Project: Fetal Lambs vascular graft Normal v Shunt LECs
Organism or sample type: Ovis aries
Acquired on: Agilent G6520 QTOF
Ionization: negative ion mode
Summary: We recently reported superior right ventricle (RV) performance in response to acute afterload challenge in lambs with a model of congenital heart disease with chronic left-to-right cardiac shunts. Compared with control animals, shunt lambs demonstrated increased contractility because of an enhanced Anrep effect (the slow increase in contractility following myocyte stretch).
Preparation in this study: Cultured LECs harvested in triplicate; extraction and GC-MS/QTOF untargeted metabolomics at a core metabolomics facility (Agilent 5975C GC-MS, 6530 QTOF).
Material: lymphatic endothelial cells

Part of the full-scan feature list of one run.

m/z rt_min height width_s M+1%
727.993 2.62 1.8e3 47 -
201.113 2.63 4.1e3 24 -
218.923 2.63 4.0e3 24 -
280.237 2.63 2.7e3 32 -
867.004 2.63 2.7e3 25 -
192.882 2.63 2.3e3 66 -
293.192 2.63 2.2e3 10 -
129.091 2.63 1.8e3 36 -
1008.027 2.63 1.7e3 42 -
281.248 2.65 2.2e4 27 20
171.102 2.65 2.4e3 25 -
194.878 2.65 2.3e3 28 -
165.034 2.65 2.3e3 9 -
955.973 2.67 6.5e4 23 20
119.036 2.67 5.4e4 33 -
179.049 2.67 7.5e3 10 -
311.169 2.67 5.1e3 22 27
276.948 2.67 3.9e3 26 -
123.022 2.67 2.9e3 7 -
855.978 2.67 2.5e3 25 -
279.050 2.67 2.4e3 10 -
293.187 2.67 2.4e3 22 -
361.011 2.67 2.3e3 28 -
978.978 2.67 1.8e3 184 -
151.056 2.68 2.3e5 11 5
966.998 2.68 9.3e4 25 21
982.992 2.68 7.3e4 24 20
121.044 2.68 3.0e4 11 -
279.233 2.68 1.4e4 26 -
137.039 2.68 1.3e4 13 -
1015.984 2.68 1.2e4 24 30
1072.057 2.68 8.0e3 9 25
116.928 2.68 5.5e3 10 -
291.199 2.68 5.4e3 23 -
305.217 2.68 5.3e3 21 21
325.185 2.68 5.1e3 23 -
1031.979 2.68 4.3e3 40 42
293.067 2.68 4.2e3 12 27
227.949 2.68 2.8e3 21 -
339.199 2.68 2.8e3 9 -
297.243 2.68 2.3e3 26 -
297.152 2.68 1.9e3 25 -
235.181 2.72 9.5e3 5 -
233.155 2.73 8.1e4 4 16
794.949 2.73 1.9e3 8 -
121.035 2.85 1.7e3 12 -
193.028 2.88 2.1e3 8 -
202.988 2.97 1.9e3 17 -
193.032 3.00 2.3e3 17 -
254.901 3.03 1.7e3 136 -
235.009 3.20 4.6e3 33 -
202.986 3.20 1.7e3 14 -
421.226 3.35 2.4e4 12 27
351.225 3.35 2.4e3 9 -
395.246 3.35 1.8e3 13 -
307.195 3.42 2.6e3 15 26
293.181 3.53 3.9e3 16 -
349.207 3.53 1.7e3 14 -
194.882 3.53 1.7e3 10 -
247.048 3.55 2.0e3 44 -
279.162 3.57 1.9e3 15 -
250.144 3.60 6.0e3 12 17
339.199 3.63 2.8e3 21 27
253.082 3.65 8.8e3 10 15
176.044 3.65 1.8e3 45 -
265.148 3.72 4.2e3 20 -
285.097 3.72 1.8e3 12 -
325.184 3.73 7.0e3 18 23
410.855 3.75 1.7e3 168 -
247.048 3.77 2.4e3 54 -
248.974 3.78 2.6e4 78 5
339.326 3.78 2.5e3 20 -
193.032 3.80 2.3e3 35 -
187.007 3.80 2.0e3 38 -
311.168 3.83 5.7e3 21 -
304.987 3.87 1.8e3 172 -
239.066 3.88 1.7e3 10 -
245.042 3.92 4.2e3 90 -
297.152 3.92 2.4e3 20 -
302.989 3.97 2.4e3 39 -
135.970 3.97 1.7e3 101 -
312.298 3.98 2.2e3 22 -
311.295 4.05 8.1e3 23 -
297.273 4.07 2.4e3 25 23
187.008 4.07 1.7e3 77 -
283.265 4.15 3.9e5 25 -
241.073 4.15 7.1e3 28 -
284.268 4.25 7.3e4 25 13
251.095 4.25 5.7e3 22 15
291.199 4.25 1.7e3 63 24
379.251 4.27 4.9e3 25 -
263.036 4.28 3.2e3 158 -
269.248 4.30 1.0e4 29 24
171.102 4.32 2.3e3 36 -
187.098 4.37 2.0e3 29 -
202.987 4.38 1.8e3 6 -
257.239 4.43 5.1e3 29 -
255.233 4.52 2.4e5 29 17
351.223 4.52 3.9e3 28 -
171.137 4.58 3.3e3 187 -
302.987 4.58 2.0e3 6 -
297.243 4.67 2.6e3 35 -
241.217 4.70 7.1e3 36 -
201.112 4.72 1.7e3 98 -
193.034 4.83 2.3e3 10 -
305.219 4.92 2.0e3 19 -
227.202 4.93 1.9e4 35 19
313.217 4.95 2.3e4 27 23
303.232 5.02 1.5e4 28 24
301.217 5.12 9.6e3 52 26
325.188 5.13 2.0e3 29 -
213.186 5.15 2.2e3 37 -
192.993 5.17 3.4e3 147 -
199.170 5.18 5.7e3 43 16
299.201 5.22 3.0e4 30 23
254.902 5.27 2.0e3 30 -
325.185 5.30 1.8e3 18 -
248.974 5.33 2.7e4 119 -
182.964 5.37 1.7e3 70 -
192.993 5.38 3.3e3 12 -
285.184 5.40 1.9e3 35 26
235.007 5.43 6.1e3 68 -
297.182 5.57 1.7e3 32 28
232.924 5.58 1.8e3 86 -
263.037 5.60 3.2e3 17 -
263.034 5.70 2.9e3 5 -
192.993 5.73 3.3e3 23 -
194.936 5.73 1.7e3 19 -
135.971 5.80 2.1e3 127 -
254.900 5.85 1.8e3 33 -
138.019 5.95 1.7e3 38 -
193.031 6.08 2.6e3 30 -
202.987 6.10 1.8e3 33 -
313.182 6.10 1.7e3 34 -
232.925 6.15 2.1e3 80 -
192.993 6.33 3.4e3 82 -
187.008 6.53 1.7e3 37 -
304.989 6.57 1.9e3 10 -
201.111 6.57 1.7e3 5 -
171.138 6.60 3.9e3 147 21
193.032 6.60 2.2e3 7 -
247.055 6.63 1.7e3 22 -
311.169 6.72 2.2e3 163 -
248.974 6.75 2.1e4 81 -
176.045 6.77 2.4e3 332 -
227.204 6.82 1.9e3 11 -
235.008 6.83 5.8e3 29 -
227.201 6.85 2.3e3 231 -
254.902 6.85 1.8e3 46 -
249.015 6.87 8.8e3 10 -
157.123 6.88 8.0e3 72 14
193.034 6.97 2.2e3 12 -
194.889 6.98 1.7e3 7 -
282.252 7.07 2.4e3 326 -
235.002 7.15 4.6e3 9 -
304.987 7.15 2.1e3 95 -
207.009 7.20 7.6e3 425 -
187.007 7.20 1.8e3 43 -
194.887 7.22 1.7e3 8 -
232.924 7.23 1.8e3 28 -
276.947 7.23 1.7e3 146 -
319.230 7.23 1.7e3 37 -
143.107 7.25 6.8e3 20 11
235.009 7.28 4.9e3 22 -
285.101 7.33 1.7e3 128 -
110.976 7.38 2.0e3 11 -
182.964 7.40 2.3e3 61 -
305.216 7.40 2.0e3 123 -
284.267 7.40 1.9e3 275 -
175.043 7.42 1.8e4 442 -
179.014 7.42 3.7e3 337 -
302.989 7.42 2.6e3 257 -
233.045 7.42 2.2e3 330 -
256.236 7.43 2.6e3 228 -
136.936 7.43 1.8e3 117 -
207.068 7.45 9.2e3 442 -
265.147 7.45 2.3e3 84 -
291.199 7.45 1.8e3 186 -
187.009 7.47 1.9e3 47 -
194.937 7.47 1.7e3 53 -
263.036 7.48 3.5e3 221 -
201.112 7.48 1.7e3 96 -
325.184 7.50 2.4e3 194 -
216.925 7.50 1.7e3 105 -
978.978 7.53 1.7e3 208 -
129.092 7.55 3.2e3 14 -
254.901 7.57 1.8e3 30 -
221.023 7.60 9.8e3 380 10
410.854 7.63 1.8e3 86 -
291.197 7.68 1.7e3 17 -
182.967 7.70 1.8e3 10 -
115.076 7.72 4.6e3 11 -
242.176 7.83 1.4e4 12 16
199.171 8.00 1.7e3 14 -
151.055 8.02 2.4e3 48 -
248.972 8.18 1.9e4 20 -
121.030 8.27 6.2e3 15 14
192.994 8.45 4.2e3 67 -
188.939 8.57 2.0e3 60 -
179.012 8.60 3.4e3 73 -
